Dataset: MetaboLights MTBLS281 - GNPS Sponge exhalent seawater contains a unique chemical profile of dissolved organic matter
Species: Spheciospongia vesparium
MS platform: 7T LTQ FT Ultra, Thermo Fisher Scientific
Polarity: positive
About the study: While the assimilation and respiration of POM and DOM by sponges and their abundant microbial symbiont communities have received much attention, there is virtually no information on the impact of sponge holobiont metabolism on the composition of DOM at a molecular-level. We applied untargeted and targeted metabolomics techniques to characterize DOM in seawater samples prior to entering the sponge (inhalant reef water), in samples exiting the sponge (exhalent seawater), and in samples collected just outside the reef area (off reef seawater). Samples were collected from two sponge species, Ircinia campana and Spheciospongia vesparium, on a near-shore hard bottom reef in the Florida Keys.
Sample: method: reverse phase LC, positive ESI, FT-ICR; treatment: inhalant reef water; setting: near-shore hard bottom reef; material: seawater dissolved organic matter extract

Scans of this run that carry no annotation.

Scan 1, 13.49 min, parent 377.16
{"mz_array": [359.061, 341.066, 358.140, 331.101, 313.098, 360.129, 315.242, 317.172, 323.092, 332.054, 333.163],
 "intensity_array": [100, 24, 19, 17, 8, 7, 6, 6, 5, 5, 5]}

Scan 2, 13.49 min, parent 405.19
{"mz_array": [387.071, 369.110, 359.182, 388.222, 361.127, 345.209, 341.236, 351.064, 377.257],
 "intensity_array": [100, 22, 21, 9, 9, 8, 7, 6, 5]}

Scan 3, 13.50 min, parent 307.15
{"mz_array": [289.059, 261.024, 271.052, 288.163, 246.996, 279.028, 263.067, 243.218, 245.082, 265.188, 262.191, 290.134],
 "intensity_array": [100, 16, 15, 12, 10, 8, 8, 6, 6, 5, 5, 5]}

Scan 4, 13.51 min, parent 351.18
{"mz_array": [333.113, 315.113, 304.977, 332.198, 306.132, 287.115, 323.105, 334.080, 291.011, 297.116],
 "intensity_array": [100, 21, 16, 7, 6, 6, 6, 6, 6, 5]}

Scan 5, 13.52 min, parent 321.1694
{"mz_array": [303.059, 285.073, 275.057, 261.173, 293.178, 277.046, 257.082],
 "intensity_array": [100, 19, 14, 8, 6, 5, 5]}

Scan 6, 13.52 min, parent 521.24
{"mz_array": [503.132, 485.146, 504.039, 475.155, 477.181, 467.044, 459.212, 502.198, 457.160, 486.033],
 "intensity_array": [100, 31, 20, 11, 9, 9, 7, 6, 5, 4]}

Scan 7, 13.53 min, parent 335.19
{"mz_array": [317.126, 288.985, 299.105, 275.035, 271.153, 318.015, 307.011, 291.027],
 "intensity_array": [100, 17, 17, 7, 6, 6, 5, 4]}

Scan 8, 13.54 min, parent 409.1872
{"mz_array": [391.070, 373.071, 363.163, 392.150, 390.315, 344.991, 364.085, 349.168, 365.072, 381.082, 409.193, 377.100],
 "intensity_array": [100, 26, 15, 13, 10, 8, 8, 7, 7, 6, 6, 4]}

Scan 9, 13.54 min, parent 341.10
{"mz_array": [260.928, 323.107, 242.964, 295.069, 322.232, 281.046, 305.103, 239.071, 277.053, 253.109, 249.091, 297.049, 323.991, 279.080, 216.943, 259.055, 235.083, 313.039, 263.045, 225.174, 251.167, 211.055],
 "intensity_array": [100, 91, 69, 37, 21, 20, 19, 16, 15, 14, 11, 11, 9, 9, 8, 6, 6, 5, 5, 5, 4, 4]}

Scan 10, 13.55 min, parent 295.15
{"mz_array": [277.071, 248.967, 259.012, 267.086, 253.146, 235.108, 278.272, 231.125, 251.122, 276.104, 265.014],
 "intensity_array": [100, 19, 13, 10, 9, 7, 5, 5, 5, 5, 4]}

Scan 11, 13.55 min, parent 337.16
{"mz_array": [319.048, 291.082, 301.039, 277.145, 272.962, 275.104, 293.145, 309.172, 320.081],
 "intensity_array": [100, 17, 15, 8, 7, 6, 5, 5, 5]}

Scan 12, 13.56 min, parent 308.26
{"mz_array": [290.127, 184.115, 115.954, 290.970, 262.154, 97.938, 262.968, 222.113, 266.257, 272.037, 280.087, 240.197, 170.128, 250.136, 248.299, 265.106, 273.202],
 "intensity_array": [100, 49, 42, 29, 16, 15, 14, 12, 11, 10, 8, 8, 8, 8, 7, 5, 5]}

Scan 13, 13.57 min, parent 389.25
{"mz_array": [371.092, 343.178, 353.055, 345.145, 331.295, 329.140, 344.038, 372.258, 325.149, 335.140, 356.971],
 "intensity_array": [100, 17, 15, 12, 12, 10, 6, 5, 5, 5, 5]}

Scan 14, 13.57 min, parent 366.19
{"mz_array": [348.140, 349.056, 321.022, 330.084, 331.064, 320.170, 347.226, 303.109, 311.994, 302.187, 338.154, 322.127],
 "intensity_array": [100, 68, 25, 17, 17, 15, 15, 9, 5, 4, 4, 4]}

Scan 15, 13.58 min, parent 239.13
{"mz_array": [220.969, 197.075, 193.056, 179.046, 211.096, 203.098, 152.980, 175.120, 221.871, 137.096],
 "intensity_array": [100, 16, 14, 13, 12, 7, 7, 7, 5, 5]}

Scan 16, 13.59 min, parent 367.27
{"mz_array": [349.116, 350.103, 331.037, 321.011, 175.026, 322.159, 233.068, 303.111, 117.073, 309.224, 304.959, 323.092],
 "intensity_array": [100, 21, 21, 13, 13, 11, 8, 8, 6, 6, 4, 4]}

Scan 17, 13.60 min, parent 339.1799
{"mz_array": [321.048, 293.114, 322.044, 303.066, 275.115, 311.126, 294.117, 279.084],
 "intensity_array": [100, 18, 15, 14, 5, 5, 5, 5]}

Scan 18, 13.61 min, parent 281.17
{"mz_array": [263.062, 281.167, 235.123, 245.177, 221.106, 239.065, 253.065, 237.007, 217.069, 195.064, 264.106, 211.011, 219.186],
 "intensity_array": [100, 29, 20, 15, 14, 12, 12, 9, 6, 5, 5, 5, 4]}

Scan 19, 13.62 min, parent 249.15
{"mz_array": [231.091, 203.033, 189.009, 185.128, 213.072, 144.994, 191.010, 207.017, 175.014, 221.037, 159.125],
 "intensity_array": [100, 28, 11, 9, 7, 7, 6, 6, 5, 5, 4]}

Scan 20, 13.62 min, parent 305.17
{"mz_array": [287.079, 269.108, 259.199, 263.067, 245.201, 261.088, 221.072, 169.023, 277.166, 241.114, 243.173, 247.085, 226.969],
 "intensity_array": [100, 14, 13, 11, 9, 9, 7, 6, 6, 5, 5, 5, 4]}

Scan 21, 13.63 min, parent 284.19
{"mz_array": [239.030, 266.069, 266.953, 238.178, 248.162],
 "intensity_array": [100, 46, 21, 10, 6]}

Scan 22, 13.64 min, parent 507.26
{"mz_array": [489.020, 471.125, 490.151, 461.115, 463.165, 443.051, 445.263],
 "intensity_array": [100, 28, 11, 8, 7, 7, 7]}

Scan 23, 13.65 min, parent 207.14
{"mz_array": [189.070, 122.987, 161.043, 165.002, 179.155, 150.922, 147.028, 163.136, 171.118],
 "intensity_array": [100, 14, 13, 13, 13, 11, 9, 6, 4]}

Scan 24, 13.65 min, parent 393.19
{"mz_array": [375.103, 357.072, 347.150, 329.172, 376.039, 333.174, 349.067, 315.183],
 "intensity_array": [100, 20, 19, 9, 7, 6, 6, 5]}

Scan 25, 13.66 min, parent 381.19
{"mz_array": [363.012, 345.171, 335.185, 353.196, 364.102, 337.181, 321.089, 317.003, 336.274, 302.934, 319.100],
 "intensity_array": [100, 25, 18, 12, 11, 9, 8, 7, 7, 4, 4]}

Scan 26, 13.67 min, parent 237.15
{"mz_array": [219.071, 159.079, 177.038, 180.937, 191.080, 201.088, 162.967, 173.155, 149.036, 209.095, 195.121, 120.972, 193.042, 135.093, 130.958, 118.936, 175.130, 132.988, 161.049],
 "intensity_array": [100, 91, 43, 36, 16, 13, 12, 9, 9, 9, 8, 7, 5, 5, 5, 5, 4, 4, 4]}

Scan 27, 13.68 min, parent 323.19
{"mz_array": [305.097, 235.035, 277.075, 287.044, 259.203, 263.047, 305.986, 279.035, 294.915],
 "intensity_array": [100, 64, 17, 13, 6, 6, 6, 5, 5]}

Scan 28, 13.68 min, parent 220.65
{"mz_array": [203.050, 201.994, 160.985, 175.047, 178.979, 193.101, 162.952, 174.083, 178.119, 192.126, 177.002, 147.012, 176.071, 164.088, 165.018, 204.100, 159.952, 159.102],
 "intensity_array": [100, 58, 26, 21, 18, 18, 16, 15, 13, 10, 10, 9, 8, 6, 5, 5, 5, 4]}

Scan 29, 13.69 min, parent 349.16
{"mz_array": [331.056, 313.068, 303.048, 289.063, 285.108, 332.122, 305.178, 287.217],
 "intensity_array": [100, 20, 16, 8, 7, 6, 6, 5]}

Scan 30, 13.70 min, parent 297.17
{"mz_array": [279.042, 238.205, 261.058, 251.061, 237.086, 269.061, 253.097, 255.131, 233.056, 252.178, 265.044],
 "intensity_array": [100, 29, 19, 18, 8, 7, 7, 7, 5, 5, 4]}

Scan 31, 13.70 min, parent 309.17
{"mz_array": [291.088, 263.073, 273.023, 247.116, 290.181, 292.039, 245.060],
 "intensity_array": [100, 11, 11, 7, 6, 5, 4]}

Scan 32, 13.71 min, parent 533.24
{"mz_array": [515.064, 497.144, 489.210, 514.330, 487.207, 516.033, 498.288, 479.277, 469.074, 451.302, 471.130],
 "intensity_array": [100, 19, 12, 12, 12, 8, 8, 8, 5, 5, 5]}

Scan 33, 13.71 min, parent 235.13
{"mz_array": [217.034, 188.997, 179.007, 175.034, 207.049, 193.066, 138.062, 199.027, 161.003, 176.927, 218.002, 137.057, 139.172, 191.100, 173.052],
 "intensity_array": [100, 50, 24, 20, 19, 13, 12, 10, 10, 8, 7, 6, 5, 5, 5]}

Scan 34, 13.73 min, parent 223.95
{"mz_array": [206.061, 205.017, 176.887, 163.016, 165.070, 181.025, 178.049, 195.111, 164.039, 147.073, 166.974, 149.142, 207.033, 182.042, 196.192, 135.115, 179.109, 182.896, 187.232, 153.006, 180.070, 150.083],
 "intensity_array": [100, 92, 33, 19, 19, 16, 16, 12, 10, 9, 8, 8, 8, 7, 7, 7, 7, 6, 6, 5, 4, 4]}

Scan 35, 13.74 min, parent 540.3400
{"mz_array": [522.148, 523.046, 504.173, 505.016, 479.888, 284.182, 476.998, 496.115, 374.245, 459.046, 495.115, 414.395, 481.146, 412.104, 460.180, 413.164, 512.263, 505.604, 224.160],
 "intensity_array": [100, 48, 19, 19, 17, 13, 8, 8, 6, 6, 6, 5, 5, 5, 5, 5, 5, 4, 4]}

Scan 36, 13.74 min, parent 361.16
{"mz_array": [343.076, 315.161, 325.059, 342.153, 344.135, 317.152, 301.182, 297.115, 329.020, 333.093, 287.117],
 "intensity_array": [100, 18, 15, 12, 9, 7, 6, 5, 5, 4, 4]}

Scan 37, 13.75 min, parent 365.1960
{"mz_array": [347.106, 329.062, 319.098, 347.999, 301.119, 346.207, 305.108, 321.292, 337.167, 320.095],
 "intensity_array": [100, 21, 17, 9, 8, 7, 5, 5, 4, 4]}

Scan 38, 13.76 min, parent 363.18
{"mz_array": [345.049, 327.117, 317.081, 344.194, 298.994, 346.135, 335.109, 319.229, 303.131, 309.071],
 "intensity_array": [100, 18, 16, 10, 9, 8, 7, 6, 5, 4]}

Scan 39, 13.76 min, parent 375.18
{"mz_array": [357.107, 339.153, 329.043, 356.124, 358.037, 311.113, 315.066, 331.098, 347.097, 297.034, 293.237],
 "intensity_array": [100, 17, 16, 14, 10, 7, 7, 5, 5, 4, 4]}

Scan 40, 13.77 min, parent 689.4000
{"mz_array": [671.167, 653.151, 627.314, 672.482, 657.014, 671.931, 645.340, 545.129, 646.157, 643.133, 451.226, 625.263, 661.263],
 "intensity_array": [100, 25, 12, 11, 10, 9, 8, 8, 6, 5, 5, 4, 4]}

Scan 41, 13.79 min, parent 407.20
{"mz_array": [389.102, 371.106, 361.102, 390.150, 362.207, 363.191, 343.050, 379.159, 388.416, 353.214, 345.119, 327.064, 347.283],
 "intensity_array": [100, 21, 18, 13, 9, 7, 7, 7, 6, 6, 6, 5, 4]}

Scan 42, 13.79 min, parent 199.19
{"mz_array": [181.056, 171.089, 156.988, 152.998, 158.027, 163.049, 143.049, 139.166, 155.120, 167.034, 120.959, 125.103, 83.958, 83.001, 184.037, 182.105, 95.950, 96.869, 80.879, 95.046, 97.858, 112.036],
 "intensity_array": [100, 45, 23, 20, 12, 10, 10, 9, 7, 7, 7, 7, 6, 6, 6, 6, 6, 5, 5, 5, 5, 5]}

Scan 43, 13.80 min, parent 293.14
{"mz_array": [275.001, 247.106, 257.109, 233.076, 229.091, 274.199, 265.157, 276.013, 182.072, 249.122, 219.158, 205.183],
 "intensity_array": [100, 23, 18, 10, 10, 10, 9, 8, 6, 5, 5, 5]}

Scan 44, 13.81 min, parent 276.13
{"mz_array": [258.042, 248.120, 230.234, 233.034, 218.186, 203.974, 234.116, 259.123, 240.129, 205.107, 220.021, 190.029, 261.034, 232.190, 227.974, 244.141, 216.020, 231.050, 149.058],
 "intensity_array": [100, 23, 22, 21, 11, 10, 10, 10, 9, 9, 8, 8, 8, 6, 5, 5, 5, 4, 4]}

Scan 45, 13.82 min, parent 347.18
{"mz_array": [329.115, 301.136, 311.116, 285.160, 329.996, 303.028, 287.081, 319.043, 283.085],
 "intensity_array": [100, 18, 17, 7, 6, 6, 5, 5, 4]}

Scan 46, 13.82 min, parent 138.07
{"mz_array": [95.880, 110.006, 96.946, 120.141, 94.927, 122.997, 55.909, 109.013, 69.029],
 "intensity_array": [100, 79, 20, 17, 8, 6, 6, 6, 6]}

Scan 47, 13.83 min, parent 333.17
{"mz_array": [315.021, 287.046, 297.015, 301.142, 269.119, 289.096, 305.125, 273.095],
 "intensity_array": [100, 19, 17, 8, 7, 6, 6, 4]}

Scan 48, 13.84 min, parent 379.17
{"mz_array": [361.011, 333.109, 343.055, 362.210, 315.112, 335.291, 319.135, 334.032],
 "intensity_array": [100, 18, 15, 7, 6, 6, 6, 5]}

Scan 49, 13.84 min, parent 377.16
{"mz_array": [359.094, 341.043, 331.095, 358.167, 360.033, 313.214, 317.172, 330.129],
 "intensity_array": [100, 16, 15, 15, 8, 6, 6, 4]}

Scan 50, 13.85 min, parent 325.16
{"mz_array": [306.999, 269.151, 268.077, 279.046, 308.170, 289.000, 297.035, 265.155, 281.149, 263.015, 283.131],
 "intensity_array": [100, 46, 45, 17, 14, 11, 7, 5, 5, 4, 4]}

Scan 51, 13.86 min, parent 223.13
{"mz_array": [138.979, 205.040, 177.027, 125.015, 163.065, 195.004, 181.128, 167.008, 149.124, 165.057, 159.038, 160.999, 179.146],
 "intensity_array": [100, 92, 34, 17, 15, 13, 10, 8, 7, 7, 6, 5, 4]}

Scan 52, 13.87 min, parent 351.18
{"mz_array": [333.131, 305.034, 315.116, 334.044, 332.178, 287.115, 291.197, 289.068, 307.158, 273.145],
 "intensity_array": [100, 20, 19, 12, 8, 7, 5, 5, 5, 4]}

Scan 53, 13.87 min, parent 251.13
{"mz_array": [233.005, 205.041, 191.089, 215.119, 177.052, 209.109, 232.193, 187.162, 223.089, 207.171],
 "intensity_array": [100, 15, 8, 7, 6, 6, 6, 5, 4, 4]}

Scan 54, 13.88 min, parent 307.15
{"mz_array": [289.075, 271.120, 288.280, 261.067, 247.086, 279.141, 243.106, 245.067, 219.194, 265.202, 262.084, 263.029, 249.075, 275.055],
 "intensity_array": [100, 21, 16, 15, 8, 8, 7, 6, 6, 6, 5, 5, 5, 4]}

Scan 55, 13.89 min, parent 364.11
{"mz_array": [346.122, 347.024, 345.187, 201.038, 329.128, 318.120, 328.035, 319.142, 327.149, 159.093, 317.193, 202.195, 220.215, 219.088, 304.198, 320.199, 245.057, 217.999, 299.210, 301.009, 301.999, 332.091],
 "intensity_array": [100, 57, 43, 21, 18, 17, 15, 13, 10, 9, 9, 9, 8, 8, 7, 6, 6, 6, 6, 5, 5, 4]}

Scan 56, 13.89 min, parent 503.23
{"mz_array": [485.111, 467.158, 485.897, 459.133, 457.167, 449.164],
 "intensity_array": [100, 22, 14, 14, 13, 7]}

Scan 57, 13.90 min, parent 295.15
{"mz_array": [277.076, 248.981, 259.040, 267.143, 235.103, 231.144, 278.092, 219.108, 237.065, 276.074],
 "intensity_array": [100, 17, 13, 9, 6, 6, 5, 5, 4, 4]}

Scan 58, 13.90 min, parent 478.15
{"mz_array": [460.029, 442.106, 459.042, 460.991, 441.261, 432.318, 433.104, 443.110, 434.086],
 "intensity_array": [100, 48, 26, 14, 8, 8, 6, 5, 5]}

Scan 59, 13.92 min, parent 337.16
{"mz_array": [319.057, 291.195, 301.088, 320.139, 273.231, 277.140, 309.149, 292.088],
 "intensity_array": [100, 19, 18, 8, 7, 6, 4, 4]}

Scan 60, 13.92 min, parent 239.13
{"mz_array": [221.031, 239.132, 193.068, 197.179, 179.067, 211.087, 203.019],
 "intensity_array": [100, 12, 11, 9, 7, 6, 5]}
